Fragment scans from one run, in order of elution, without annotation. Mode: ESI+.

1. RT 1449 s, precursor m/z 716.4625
"699.4158","1000"
"105.0678","969"
"575.4989","914"
"700.4124","835"
"595.3435","814"
"576.5208","527"
"101.0577","475"
"596.3580","225"
"106.0904","202"
"121.0662","174"
"701.5361","174"
"321.1464","161"
"577.5150","153"
"373.2021","145"
"714.5267","139"
"655.3659","136"
"701.4122","136"
"445.2442","129"
"103.0466","126"
"307.2421","124"
"91.0494","123"
"154.0783","121"

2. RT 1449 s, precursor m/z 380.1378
"380.1382","1000"
"320.1161","254"
"293.1026","127"
"321.1252","81"
"292.0910","71"
"319.1118","39"
"115.0657","21"
"294.1152","21"
"318.0972","17"
"336.1249","16"
"353.1369","16"
"105.0835","15"
"105.0308","13"
"378.3774","12"
"305.0951","11"
"316.1140","11"
"378.2171","11"
"352.2543","10"
"322.1304","10"
"350.1059","10"
"263.0923","10"
"324.2467","10"

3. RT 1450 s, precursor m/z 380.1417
"380.1382","1000"
"320.1187","247"
"293.1075","215"
"321.1241","60"
"294.1054","49"
"319.1059","34"
"318.0987","31"
"292.1002","26"
"322.1318","21"
"105.0830","15"
"378.2720","13"
"295.1148","13"
"350.1285","11"
"336.1147","11"
"352.1385","10"
"115.0482","10"
"348.0899","9"
"353.1224","9"
"95.0487","9"
"114.0947","8"
"142.0742","8"
"308.1299","8"

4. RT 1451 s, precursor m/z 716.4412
"716.4417","1000"
"699.4109","521"
"105.0690","399"
"595.3483","329"
"575.5056","218"
"700.4039","211"
"373.2097","127"
"101.0596","124"
"576.5058","91"
"106.0725","84"
"596.3563","70"
"714.4618","70"
"701.4189","59"
"577.5070","57"
"714.2363","56"
"374.2177","52"
"383.3431","52"
"107.0786","46"
"349.1355","46"
"309.2043","44"
"121.0679","44"
"103.0574","42"

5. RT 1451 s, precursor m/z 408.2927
"406.3477","1000"
"107.0850","419"
"121.0625","407"
"166.1292","222"
"106.0206","218"
"119.0795","218"
"147.0957","214"
"371.2500","210"
"126.0267","202"
"367.1444","202"
"251.0602","198"
"117.0876","194"
"347.3086","194"
"406.2197","194"
"326.2476","185"
"386.0206","185"
"361.2009","181"
"355.2594","177"
"99.0982","165"
"323.2715","165"
"139.1182","161"
"289.1537","161"

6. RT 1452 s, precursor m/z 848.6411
"343.1290","1000"
"299.0648","225"
"553.2706","203"
"371.0910","186"
"300.2484","109"
"445.1067","101"
"372.0890","96"
"421.2267","90"
"361.1470","88"
"344.1577","83"
"299.2547","77"
"391.3323","77"
"435.2376","74"
"548.3425","74"
"316.0679","72"
"848.6407","72"
"454.2530","71"
"314.1732","70"
"571.4309","65"
"713.4042","65"
"321.1407","64"
"356.0567","64"

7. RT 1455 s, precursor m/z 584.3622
"105.0705","1000"
"463.2673","577"
"567.3442","489"
"359.2164","297"
"464.2542","156"
"111.0393","150"
"568.4227","146"
"582.3852","146"
"103.0535","144"
"360.2053","144"
"343.1243","132"
"569.3962","132"
"421.2425","128"
"273.1608","118"
"415.2424","118"
"427.2835","114"
"581.3672","114"
"104.0481","108"
"325.2851","106"
"271.1494","104"
"279.2176","100"
"339.1935","100"

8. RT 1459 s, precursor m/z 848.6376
"343.1297","1000"
"299.2604","232"
"848.6411","182"
"384.1566","169"
"355.0634","162"
"553.2640","155"
"452.2883","142"
"832.6171","142"
"399.2477","130"
"372.0941","128"
"117.0862","115"
"453.2649","115"
"831.6110","108"
"422.2367","99"
"371.0913","97"
"297.0682","76"
"429.0727","76"
"465.3230","76"
"115.0724","74"
"273.1748","72"
"353.1129","72"
"333.1864","70"

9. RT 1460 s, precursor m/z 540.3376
"399.2457","1000"
"105.0689","884"
"315.1749","375"
"419.2504","361"
"316.1830","309"
"141.1187","278"
"343.1279","234"
"112.0846","224"
"496.1710","222"
"494.3777","208"
"420.2428","205"
"299.1567","197"
"308.2852","197"
"538.3735","197"
"119.0826","195"
"523.2999","178"
"524.4222","147"
"285.1234","145"
"523.1931","145"
"106.0690","141"
"538.5303","141"
"383.1859","127"

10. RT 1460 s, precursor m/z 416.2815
"302.1024","1000"
"365.3016","504"
"105.0635","357"
"397.3563","326"
"277.2108","303"
"311.3132","303"
"399.2746","303"
"414.3391","299"
"353.3513","290"
"401.2701","250"
"401.0998","245"
"301.1644","232"
"316.0916","214"
"103.0520","205"
"325.2848","205"
"234.1784","201"
"332.1291","201"
"363.3112","201"
"370.3140","201"
"384.3142","201"
"260.1623","192"
"309.2312","192"

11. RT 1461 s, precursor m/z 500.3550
"101.0641","1000"
"343.1409","604"
"102.1282","500"
"381.3403","488"
"291.2207","436"
"325.1736","424"
"480.3915","413"
"330.2209","407"
"446.3290","390"
"409.1612","360"
"376.1232","355"
"91.0524","331"
"478.1533","331"
"498.3930","314"
"482.3648","297"
"484.3876","285"
"325.2718","279"
"485.2778","279"
"355.1512","273"
"465.2105","273"
"309.1635","267"
"408.3304","267"

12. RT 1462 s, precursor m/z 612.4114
"291.2255","1000"
"610.4300","860"
"343.1292","632"
"316.1929","568"
"311.2886","564"
"609.4342","544"
"120.0854","420"
"344.1454","340"
"121.0692","288"
"311.2085","280"
"405.2767","276"
"596.4156","276"
"473.2608","272"
"327.1970","244"
"376.8378","244"
"484.3385","244"
"384.3198","228"
"317.1992","220"
"356.3186","220"
"434.2915","220"
"551.3542","220"
"103.0531","212"

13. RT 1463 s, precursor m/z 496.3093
"271.1521","1000"
"105.0732","987"
"496.3145","414"
"130.0351","272"
"494.3902","269"
"344.1251","266"
"100.0682","263"
"272.1494","250"
"417.2182","250"
"354.2908","221"
"480.3128","215"
"375.2220","212"
"327.2834","208"
"494.3055","196"
"381.2933","192"
"459.3300","183"
"407.1831","179"
"327.1712","176"
"322.2231","173"
"359.1416","170"
"95.0824","167"
"265.1875","160"

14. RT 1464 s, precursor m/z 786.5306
"343.1242","1000"
"770.5010","945"
"769.4825","803"
"492.3226","497"
"399.2463","382"
"769.7620","366"
"771.4811","355"
"375.1989","344"
"384.2012","328"
"343.2165","300"
"421.2349","295"
"295.1644","290"
"331.1606","290"
"773.4352","290"
"629.3705","279"
"429.3169","273"
"281.1509","262"
"414.1526","257"
"334.2788","251"
"305.8532","246"
"330.2146","246"
"337.1904","246"

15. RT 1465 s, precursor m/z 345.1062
"345.1054","1000"
"327.2291","159"
"299.2333","103"
"281.2248","74"
"328.2244","41"
"267.0525","31"
"91.0558","26"
"303.1057","26"
"282.2270","23"
"107.0829","23"
"300.2365","20"
"277.2222","16"
"343.1393","15"
"105.0699","13"
"120.0835","12"
"109.0916","12"
"309.2388","12"
"93.0656","10"
"329.2464","10"
"95.0833","9"
"106.0698","9"
"121.1004","9"

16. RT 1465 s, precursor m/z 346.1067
"346.1061","1000"
"327.2305","891"
"299.2357","492"
"281.2252","334"
"300.2371","150"
"105.0739","144"
"328.2370","141"
"119.0820","134"
"267.0540","123"
"282.2266","96"
"225.0511","71"
"154.0638","70"
"121.0978","70"
"303.0868","65"
"131.0781","64"
"95.0785","59"
"109.0999","59"
"103.0552","58"
"327.0747","49"
"117.0667","42"
"107.0791","37"
"135.1141","37"

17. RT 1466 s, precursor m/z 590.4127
"130.0394","1000"
"291.2408","834"
"105.0270","806"
"397.2292","792"
"95.0784","748"
"588.3766","640"
"121.0625","532"
"91.0545","518"
"547.3704","482"
"301.1888","453"
"345.0821","417"
"321.2388","403"
"344.1216","403"
"409.3315","396"
"555.3356","396"
"588.2377","388"
"312.2824","381"
"97.0560","374"
"332.1813","374"
"345.1824","374"
"143.0835","367"
"284.1110","367"

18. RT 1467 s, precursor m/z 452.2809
"105.0666","1000"
"310.2716","610"
"450.2300","240"
"415.2889","147"
"96.0461","140"
"110.0546","125"
"317.1196","114"
"109.1040","113"
"123.0761","113"
"311.1240","107"
"379.1880","105"
"419.3366","105"
"436.3560","103"
"327.3049","102"
"98.9767","98"
"369.2639","93"
"135.0405","91"
"370.1248","87"
"381.1514","87"
"430.0914","87"
"106.0646","83"
"116.0699","83"

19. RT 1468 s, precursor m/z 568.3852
"566.3462","1000"
"552.3975","844"
"342.2522","748"
"314.1616","728"
"288.1877","718"
"270.0287","660"
"278.1177","651"
"292.2288","651"
"359.1004","641"
"291.2455","621"
"379.3037","592"
"119.0865","573"
"384.1568","573"
"313.2357","563"
"566.5274","563"
"133.0781","534"
"565.5279","525"
"381.3331","505"
"402.4198","505"
"415.2304","485"
"470.3605","485"
"331.2167","466"

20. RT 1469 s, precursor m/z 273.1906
"255.1689","1000"
"129.0691","694"
"115.0511","361"
"143.0774","312"
"123.1138","271"
"184.1090","243"
"227.1800","229"
"109.1169","208"
"117.0667","208"
"102.0449","194"
"113.0927","194"
"95.0797","167"
"184.7803","125"
"271.0017","69"
"120.8751","62"
"254.9978","49"
"270.8589","49"

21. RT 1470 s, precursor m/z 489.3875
"489.3851","1000"
"359.2071","123"
"471.3112","66"
"360.2121","58"
"487.2591","56"
"471.2277","52"
"105.0594","48"
"119.0741","45"
"291.2180","43"
"107.0827","40"
"322.1792","40"
"453.3427","39"
"95.0779","37"
"487.3919","37"
"130.0363","34"
"271.1978","32"
"334.1611","32"
"383.2987","32"
"396.3225","31"
"436.3209","31"
"109.1327","30"
"112.0984","30"

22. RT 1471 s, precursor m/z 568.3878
"553.3393","1000"
"343.1297","758"
"536.3246","719"
"335.2528","707"
"100.0702","662"
"359.1046","624"
"292.2418","618"
"291.2379","605"
"566.2984","605"
"121.0882","554"
"133.0797","548"
"348.2476","497"
"465.3334","465"
"271.1163","446"
"550.3767","446"
"566.4594","446"
"384.1562","414"
"415.2528","408"
"549.3724","408"
"546.3297","388"
"267.1737","382"
"270.2369","369"

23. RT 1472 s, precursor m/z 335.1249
"335.1257","1000"
"117.0285","106"
"333.1928","98"
"121.0980","92"
"305.1681","90"
"270.2414","84"
"299.2145","84"
"290.2428","82"
"316.2037","82"
"274.2281","80"
"91.0473","78"
"333.2905","73"
"149.1284","69"
"104.0540","65"
"111.1215","63"
"309.9518","63"
"319.1642","63"
"112.0816","61"
"289.0900","55"
"204.0121","49"
"301.3752","47"
"212.0850","43"

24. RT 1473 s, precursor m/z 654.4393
"321.1491","1000"
"343.1281","581"
"654.4370","573"
"637.4108","559"
"362.1757","360"
"322.1570","226"
"638.4228","198"
"384.1550","156"
"652.4308","125"
"639.4333","100"
"335.1231","95"
"111.0395","86"
"364.1741","79"
"359.1190","76"
"344.1648","73"
"399.2349","68"
"651.5513","67"
"443.0761","64"
"100.0466","64"
"93.0643","62"
"319.1838","60"
"620.4199","59"

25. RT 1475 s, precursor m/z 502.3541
"500.3477","1000"
"502.3523","230"
"302.1116","174"
"290.1119","156"
"289.1105","149"
"303.1242","117"
"289.1872","84"
"402.0866","76"
"458.1164","75"
"469.3221","75"
"500.1721","69"
"391.1148","67"
"349.1676","63"
"105.0817","60"
"133.0636","56"
"392.3131","53"
"91.0448","52"
"363.2597","51"
"287.1847","49"
"411.3807","46"
"487.3190","46"
"471.2434","44"

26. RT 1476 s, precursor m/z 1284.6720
"300.1926","1000"
"1284.6661","828"
"871.3957","790"
"459.1330","658"
"572.2093","557"
"413.2730","556"
"282.1787","388"
"872.3979","375"
"573.2180","229"
"984.4694","226"
"301.1887","192"
"985.4684","159"
"460.1291","135"
"477.1367","120"
"873.4009","117"
"956.4893","95"
"685.2821","83"
"574.2151","73"
"590.2373","71"
"663.2779","68"
"986.4698","67"
"414.2759","54"

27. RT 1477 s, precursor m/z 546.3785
"291.2333","1000"
"292.2307","553"
"121.0617","461"
"544.3983","340"
"91.0523","307"
"441.2914","302"
"526.3814","280"
"288.1337","270"
"493.3535","259"
"313.2685","237"
"309.1170","232"
"97.0587","229"
"345.1361","226"
"273.2186","218"
"109.1041","216"
"410.2557","208"
"93.0583","205"
"459.2771","199"
"133.0903","178"
"117.0761","175"
"272.1494","175"
"364.1835","167"

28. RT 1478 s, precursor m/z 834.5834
"343.1241","1000"
"834.5732","470"
"819.5731","296"
"818.5309","281"
"619.3783","270"
"299.2651","204"
"463.3060","204"
"575.2614","193"
"817.5439","189"
"391.2379","185"
"437.4683","182"
"609.2648","182"
"356.0531","178"
"678.7091","178"
"719.4594","178"
"307.1634","174"
"357.2339","167"
"429.0982","167"
"296.1869","156"
"369.2096","156"
"589.4118","156"
"687.2668","156"

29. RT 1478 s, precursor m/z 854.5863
"343.1501","1000"
"839.5646","953"
"854.5909","776"
"270.0386","694"
"570.2468","647"
"109.0953","624"
"420.2718","624"
"457.4870","624"
"344.1336","612"
"363.2180","588"
"838.5256","553"
"294.2000","529"
"391.2204","529"
"840.4547","529"
"330.1694","518"
"399.2549","518"
"422.2945","518"
"427.2811","518"
"303.1199","506"
"371.1461","506"
"340.1199","482"
"497.1647","482"

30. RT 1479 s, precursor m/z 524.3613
"291.2286","1000"
"522.3339","789"
"522.5932","713"
"524.3598","469"
"107.0839","393"
"301.1393","367"
"505.3501","302"
"359.2761","291"
"508.2475","284"
"323.1736","273"
"503.3048","258"
"93.0667","244"
"133.0924","218"
"95.0799","207"
"117.9578","207"
"364.2258","193"
"300.1847","185"
"394.1303","185"
"412.3417","185"
"273.2119","182"
"295.2703","182"
"387.2306","182"

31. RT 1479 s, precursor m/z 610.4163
"593.3865","1000"
"608.4239","393"
"343.1313","324"
"594.4016","269"
"607.4090","240"
"396.2283","209"
"344.1382","178"
"564.3327","143"
"323.2343","124"
"285.1778","116"
"300.1183","109"
"595.4373","105"
"453.3058","103"
"280.2303","101"
"442.2398","101"
"560.3405","99"
"341.3100","97"
"435.1011","97"
"459.2327","97"
"251.0978","95"
"291.1539","95"
"350.1332","95"

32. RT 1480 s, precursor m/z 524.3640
"291.2275","1000"
"121.0593","659"
"522.3408","540"
"292.2288","369"
"522.5891","338"
"387.2517","293"
"459.2804","272"
"289.2606","261"
"311.1111","261"
"359.2220","261"
"410.3218","261"
"317.2437","258"
"503.3213","244"
"362.2289","213"
"388.3008","209"
"117.0588","206"
"335.2505","206"
"105.0393","202"
"323.1923","199"
"111.0353","195"
"353.2404","195"
"367.2001","192"

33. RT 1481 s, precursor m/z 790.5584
"773.5223","1000"
"774.5301","930"
"509.3424","390"
"775.5079","390"
"493.3197","370"
"133.0848","365"
"343.1336","355"
"342.1616","335"
"605.5312","325"
"776.5176","275"
"646.3577","270"
"627.4202","265"
"423.1727","260"
"466.1664","260"
"392.3475","255"
"125.0630","245"
"510.5501","245"
"525.2724","240"
"373.3123","230"
"491.2605","230"
"352.1421","225"
"522.3845","225"

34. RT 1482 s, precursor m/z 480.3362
"343.1268","1000"
"105.0664","222"
"344.1378","216"
"461.2763","195"
"443.3418","168"
"478.2751","156"
"463.2354","152"
"371.2267","148"
"401.2914","148"
"445.3017","139"
"128.0717","127"
"272.0959","125"
"369.2596","110"
"384.1429","110"
"131.0777","108"
"460.2809","104"
"291.2344","100"
"311.2562","100"
"103.0537","96"
"285.1474","94"
"261.1541","92"
"323.1241","92"

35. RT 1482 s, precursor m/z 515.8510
"355.2757","1000"
"446.3010","685"
"513.3502","619"
"136.0558","583"
"497.3825","566"
"275.1342","482"
"263.1284","459"
"513.1910","447"
"370.3082","411"
"290.1507","399"
"393.2793","381"
"395.3275","369"
"496.3988","369"
"105.0766","315"
"95.0794","310"
"485.1191","310"
"486.1476","310"
"371.2034","304"
"387.2030","304"
"421.2582","304"
"363.1671","280"
"335.1416","274"

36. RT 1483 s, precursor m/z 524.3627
"291.2261","1000"
"335.2558","256"
"91.0448","188"
"107.0466","177"
"121.0626","170"
"503.2961","152"
"506.3301","140"
"371.2210","124"
"111.0531","115"
"522.6049","114"
"131.0713","111"
"130.0465","107"
"293.2350","105"
"105.0626","104"
"307.2282","104"
"353.2277","104"
"522.4640","104"
"327.1994","103"
"522.2823","101"
"397.2703","100"
"133.0806","93"
"343.1306","93"

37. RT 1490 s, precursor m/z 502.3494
"291.2292","1000"
"500.3570","402"
"121.0640","291"
"103.0470","232"
"292.2348","224"
"119.0805","179"
"309.1864","176"
"273.2180","149"
"133.0909","142"
"105.0733","126"
"288.1002","125"
"95.0762","124"
"289.2425","111"
"335.2540","110"
"343.2256","106"
"283.1710","103"
"459.2593","101"
"397.2568","96"
"467.3191","96"
"91.0492","93"
"483.3431","93"
"359.1948","89"

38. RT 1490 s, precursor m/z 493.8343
"130.0389","1000"
"121.0601","833"
"347.2978","820"
"109.0939","795"
"475.2932","731"
"299.1420","705"
"441.3221","680"
"355.3031","667"
"357.1293","654"
"258.0702","603"
"299.2550","603"
"145.0675","577"
"439.3222","564"
"457.2915","564"
"269.1077","551"
"325.2737","551"
"279.1742","539"
"282.2515","526"
"349.1288","526"
"400.1526","526"
"464.6564","526"
"105.0674","513"

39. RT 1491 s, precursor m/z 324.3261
"322.1557","1000"
"324.3239","509"
"307.2277","219"
"105.0713","167"
"151.0716","69"
"265.1547","66"
"118.0747","57"
"161.1046","56"
"245.0912","55"
"308.2478","55"
"304.9484","52"
"168.0609","51"
"295.1652","48"
"313.9624","47"
"107.0812","44"
"131.0892","43"
"310.1084","43"
"116.0462","42"
"244.1688","38"
"121.0652","36"
"111.1144","35"
"306.1968","34"

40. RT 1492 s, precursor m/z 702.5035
"702.4987","1000"
"685.4691","371"
"686.4719","100"
"563.5000","87"
"359.2826","74"
"564.4998","71"
"687.4671","41"
"700.4977","31"
"227.2082","28"
"115.0826","24"
"503.3016","22"
"309.1913","21"
"271.2222","20"
"641.4559","19"
"360.2771","18"
"133.0872","16"
"485.2808","15"
"459.2725","14"
"550.3801","14"
"333.2785","13"
"377.2769","13"
"228.2091","12"

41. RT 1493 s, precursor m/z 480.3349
"291.2372","1000"
"121.0614","701"
"343.1187","625"
"103.0477","421"
"133.0882","412"
"277.1467","373"
"309.2014","251"
"301.1371","234"
"478.3503","232"
"451.2457","229"
"343.2037","220"
"283.2561","215"
"353.2201","209"
"432.1158","198"
"105.0721","178"
"434.1263","164"
"290.7302","153"
"375.2482","153"
"91.0467","147"
"93.0658","147"
"317.2660","144"
"333.2364","144"

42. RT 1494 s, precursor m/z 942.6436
"292.2346","1000"
"291.2431","950"
"927.5985","588"
"663.3163","555"
"503.3164","521"
"343.1330","513"
"449.2189","420"
"123.1177","412"
"149.0875","403"
"361.1604","386"
"657.2728","386"
"645.4092","378"
"279.3383","361"
"283.1787","361"
"391.2049","361"
"649.2487","361"
"845.3994","353"
"311.1050","344"
"626.2345","344"
"346.2728","336"
"526.4311","328"
"367.1287","319"

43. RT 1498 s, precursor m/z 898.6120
"343.1342","1000"
"883.5888","849"
"344.1218","525"
"321.1498","457"
"133.0799","315"
"621.2479","306"
"346.0563","292"
"345.1267","265"
"396.1298","251"
"604.8648","233"
"385.1554","228"
"392.3383","219"
"504.3256","219"
"884.6100","210"
"302.1331","201"
"384.1503","201"
"283.2627","192"
"768.1277","192"
"512.3810","183"
"357.1195","178"
"442.2412","178"
"295.1563","173"

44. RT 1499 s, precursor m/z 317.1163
"286.1830","1000"
"107.0479","878"
"274.1446","816"
"280.0486","816"
"301.1892","816"
"275.1884","755"
"299.1573","714"
"315.1889","694"
"249.1438","653"
"121.1017","551"
"283.2791","551"
"314.3883","367"
"265.1528","225"
"314.8064","102"

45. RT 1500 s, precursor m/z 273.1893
"273.1862","1000"
"255.1723","465"
"129.0715","230"
"141.0094","73"
"256.1797","60"
"256.2641","60"
"106.1004","56"
"131.0853","49"
"256.0034","40"
"135.1214","30"
"257.1074","27"
"175.8438","11"

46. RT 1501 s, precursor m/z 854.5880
"854.5830","1000"
"838.5565","852"
"343.1277","323"
"121.0597","313"
"292.2320","243"
"291.2246","226"
"839.5637","197"
"367.1255","164"
"134.0854","162"
"310.1952","159"
"427.2260","137"
"293.2503","135"
"497.3688","135"
"625.5091","132"
"840.5859","132"
"151.1488","129"
"314.1677","127"
"91.0525","121"
"317.2428","121"
"663.4429","121"
"438.2746","119"
"552.8338","113"

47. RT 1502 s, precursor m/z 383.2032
"383.2038","1000"
"343.1296","125"
"327.1489","39"
"381.2463","32"
"344.1181","29"
"267.1284","28"
"365.0685","24"
"265.1782","19"
"381.3930","19"
"363.2872","18"
"300.1127","17"
"296.2151","16"
"261.1918","16"
"364.1764","15"
"293.1129","15"
"368.3387","14"
"338.3237","14"
"121.1084","14"
"302.2401","14"
"306.1514","14"
"323.3372","14"
"328.1677","14"

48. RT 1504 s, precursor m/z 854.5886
"854.5871","1000"
"838.5670","655"
"839.5559","283"
"291.2357","204"
"837.5429","139"
"292.2351","114"
"840.5798","112"
"121.0639","108"
"309.2000","77"
"397.2475","77"
"353.2152","76"
"133.0871","73"
"335.2538","62"
"442.2667","62"
"289.2325","61"
"93.0662","57"
"299.1811","57"
"421.2802","57"
"441.2563","56"
"737.6163","55"
"301.1684","54"
"783.2084","54"

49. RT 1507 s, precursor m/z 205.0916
"149.0264","1000"
"103.0457","374"
"121.0314","354"
"111.0570","340"
"97.0940","238"
"150.0220","184"

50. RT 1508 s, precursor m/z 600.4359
"600.4329","1000"
"301.1373","945"
"302.1458","271"
"583.4149","242"
"103.0393","200"
"429.2321","176"
"319.2251","129"
"321.2488","123"
"584.4340","123"
"415.2536","107"
"316.2009","97"
"301.2389","90"
"585.3801","82"
"303.1368","78"
"287.2580","77"
"598.4747","69"
"319.1068","67"
"393.3053","67"
"586.4398","66"
"481.3662","62"
"322.2484","62"
"310.1865","61"

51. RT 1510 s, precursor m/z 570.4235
"553.3949","1000"
"570.4188","734"
"149.0231","424"
"554.3980","364"
"279.1638","332"
"301.1425","321"
"359.2752","185"
"227.2010","175"
"95.0807","151"
"271.2298","135"
"133.0849","131"
"371.2272","90"
"555.4048","88"
"109.1043","80"
"291.2377","77"
"343.1367","54"
"293.2039","50"
"294.2093","46"
"568.4600","43"
"121.0247","43"
"315.2450","38"
"359.1212","36"

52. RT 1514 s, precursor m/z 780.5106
"780.5086","1000"
"103.0435","88"
"763.4957","78"
"335.2527","62"
"765.4979","38"
"764.5079","37"
"483.3430","37"
"383.3364","36"
"107.0425","34"
"117.0151","32"
"321.1415","30"
"317.2467","28"
"523.4645","28"
"637.3354","28"
"343.1271","26"
"357.7610","26"
"149.0993","25"
"367.1906","25"
"473.8692","24"
"677.4571","24"
"270.7076","24"
"394.1367","23"

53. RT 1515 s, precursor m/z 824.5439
"824.5370","1000"
"343.1167","668"
"103.0428","475"
"565.5120","332"
"361.1083","263"
"154.0813","244"
"287.2557","212"
"449.3462","212"
"649.4212","212"
"436.4107","207"
"535.1928","207"
"407.2704","203"
"313.1878","198"
"273.2366","194"
"317.1704","194"
"104.0393","189"
"384.1740","189"
"457.2752","189"
"303.9525","184"
"257.1141","180"
"479.1214","180"
"784.7507","180"

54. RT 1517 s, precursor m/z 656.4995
"656.4929","1000"
"343.1281","728"
"639.4626","232"
"321.1484","188"
"640.4616","129"
"322.1517","119"
"309.2124","104"
"344.1406","101"
"359.1094","86"
"654.4276","86"
"361.1508","66"
"115.0751","52"
"363.1663","51"
"323.1378","49"
"653.4288","49"
"345.1765","44"
"158.1224","44"
"331.2585","44"
"654.6260","41"
"367.2552","40"
"639.6513","39"
"384.1744","39"

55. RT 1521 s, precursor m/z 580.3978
"550.3810","1000"
"301.1391","684"
"580.3903","450"
"551.3872","148"
"302.1485","101"
"552.3837","58"
"578.3586","34"
"343.1332","23"
"360.2832","23"
"421.2823","23"
"311.1751","20"

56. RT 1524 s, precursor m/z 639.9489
"343.1297","1000"
"319.2207","252"
"637.4509","183"
"638.3701","177"
"384.1514","140"
"342.2200","120"
"341.1997","111"
"571.3572","94"
"295.6864","83"
"344.1422","83"
"619.4054","83"
"325.2176","82"
"301.2587","80"
"624.3714","79"
"321.1499","76"
"622.9272","74"
"538.4146","71"
"638.2015","69"
"607.3839","67"
"433.2927","66"
"606.3650","66"
"320.2298","64"

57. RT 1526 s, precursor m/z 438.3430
"227.2060","1000"
"421.3171","715"
"419.3392","570"
"271.2268","366"
"436.4022","348"
"133.0827","330"
"121.0982","321"
"95.0784","299"
"420.0638","299"
"320.1960","294"
"420.3374","294"
"324.0843","280"
"130.0731","271"
"422.3099","267"
"120.0412","258"
"436.2459","240"
"395.4292","231"
"357.2509","226"
"309.2072","222"
"368.1743","213"
"105.0658","208"
"91.0586","204"

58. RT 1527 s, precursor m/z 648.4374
"648.4278","1000"
"631.4078","215"
"103.0398","135"
"646.3425","125"
"291.2365","117"
"505.2628","102"
"335.2565","86"
"316.1980","80"
"632.4109","68"
"373.2239","66"
"319.2245","48"
"506.2639","47"
"349.2441","32"
"279.1462","29"
"323.1806","29"
"341.2021","28"
"333.0443","27"
"645.4355","27"
"351.2704","25"
"336.2680","25"
"510.4627","21"
"320.2141","21"

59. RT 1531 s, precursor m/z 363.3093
"105.0355","1000"
"330.2425","870"
"109.0891","812"
"101.0583","612"
"322.1394","612"
"143.0519","541"
"297.2229","541"
"337.2359","529"
"361.3542","517"
"304.1664","482"
"322.2830","482"
"331.1815","447"
"301.0160","435"
"361.2462","424"
"131.0864","412"
"149.0243","412"
"280.1943","400"
"91.0489","376"
"318.2746","353"
"344.1692","341"
"344.2581","341"
"195.1223","318"

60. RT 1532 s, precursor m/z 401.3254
"399.2697","1000"
"295.2314","310"
"277.2263","265"
"365.3029","241"
"296.2258","201"
"95.0805","153"
"278.2180","114"
"355.1142","54"
"299.1624","50"
"298.3024","48"
"381.3027","47"
"344.1195","46"
"366.3116","46"
"91.0536","42"
"105.0617","42"
"100.9858","41"
"101.0530","37"
"109.1190","37"
"165.1240","37"
"107.0847","36"
"384.2567","36"
"367.2452","35"

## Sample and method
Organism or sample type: Bacteria (unidentified marine isolate)
MS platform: micrOTOF-Q II
Method: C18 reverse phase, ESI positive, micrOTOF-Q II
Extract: ethyl acetate
Insecticidal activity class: C
Medium: A1 liquid medium
Material: bacterial culture extract
Study: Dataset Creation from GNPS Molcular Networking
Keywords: Marine, Bacteria
